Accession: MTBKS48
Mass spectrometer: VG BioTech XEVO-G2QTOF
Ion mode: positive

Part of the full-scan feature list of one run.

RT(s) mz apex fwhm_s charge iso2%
586 581.420 4.9e2 2 - -
586 511.745 6.0e2 1 - -
586 349.125 3.8e2 1 - -
586 965.534 5.4e2 1 - -
587 805.513 4.1e2 0 - -
587 349.133 7.4e2 3 - -
587 511.736 8.6e2 2 - -
587 965.545 1.1e3 1 - -
587 581.420 7.4e2 1 - -
587 512.739 5.9e2 2 - -
587 982.569 8.0e2 3 - -
587 1003.502 7.8e2 4 - -
588 365.265 5.5e2 2 - -
588 994.509 5.3e2 1 2 -
588 994.020 4.3e2 3 1 -
588 967.558 4.1e2 1 - -
588 982.585 5.2e2 2 - -
588 349.239 4.8e2 3 1 -
588 275.199 4.7e2 2 - -
588 497.345 8.5e2 1 - -
588 581.432 3.9e2 1 - -
588 993.488 3.9e2 2 - -
588 966.550 7.8e2 2 - -
588 759.445 4.3e2 3 - -
588 110.021 4.0e2 1 - -
588 365.270 8.0e2 1 1 -
588 336.258 6.2e2 3 - -
588 613.410 5.1e2 1 - -
589 624.434 1.1e3 4 - -
589 965.560 8.6e2 1 - -
589 278.223 6.3e2 1 - -
589 349.129 5.8e2 2 - -
589 1004.506 5.2e2 3 - -
589 512.241 1.1e3 5 1 -
589 278.214 5.8e2 1 - -
589 644.457 4.1e2 3 - -
589 437.254 4.0e2 1 - -
589 511.740 9.6e2 1 - -
589 259.210 4.9e2 1 - -
589 983.579 4.3e2 1 - -
589 241.195 4.4e2 2 - -
589 279.094 4.2e2 1 - -
589 295.227 3.9e2 1 - -
590 805.492 5.2e2 2 - -
590 349.136 5.1e2 1 - -
590 673.340 4.1e2 1 - -
590 512.739 5.2e2 1 - -
590 259.207 6.4e2 3 - -
590 1003.513 4.9e2 1 - -
590 349.130 4.4e2 1 - -
591 496.344 6.2e2 1 1 -
591 965.564 5.5e2 1 - -
591 304.265 9.2e2 4 - -
591 241.199 4.1e2 1 - -
591 965.549 6.0e2 0 - -
591 511.747 4.3e2 1 - -
591 278.223 9.0e2 3 - -
591 351.150 4.9e2 3 - -
591 90.509 3.9e2 0 - -
591 349.131 4.8e2 1 - -
592 295.230 4.2e2 1 - -
592 149.134 6.3e2 3 - -
592 546.354 4.1e2 2 - -
592 149.131 3.9e2 3 - -
594 295.231 6.3e2 1 - -
594 135.118 5.9e2 3 - -
594 326.241 4.9e2 3 - -
594 304.269 5.1e2 1 - -
594 278.219 7.2e2 3 - -
595 295.228 5.7e2 2 - -
595 135.117 4.2e2 3 - -
595 304.263 7.2e2 2 - -
596 456.307 4.6e2 1 - -
597 184.986 7.5e2 3 - -
597 641.442 4.5e2 1 - -
597 116.072 3.9e2 3 - -
597 295.229 4.7e2 1 - -
597 437.301 4.0e2 1 - -
597 813.414 1.1e3 1 - -
598 595.396 5.1e2 1 1 -
598 907.591 6.3e2 2 1 -
598 792.484 4.7e2 1 - -
598 775.478 4.6e2 1 - -
598 814.428 8.7e2 2 - -
598 271.984 4.0e2 1 - -
599 1228.740 6.5e2 1 - -
599 393.242 5.8e2 1 - -
599 908.577 4.5e2 2 - -
599 792.493 5.5e2 1 - -
599 821.525 4.0e2 1 - -
599 595.414 4.0e2 1 - -
599 815.412 3.9e2 1 - -
599 615.431 6.7e2 1 - -
599 499.340 6.6e2 2 - -
599 416.191 4.2e2 0 2 -
599 1229.755 5.8e2 2 - -
599 907.559 5.1e2 1 - -
599 314.284 4.6e2 2 - -
599 1270.820 4.3e2 1 - -
599 815.426 4.9e2 3 - -
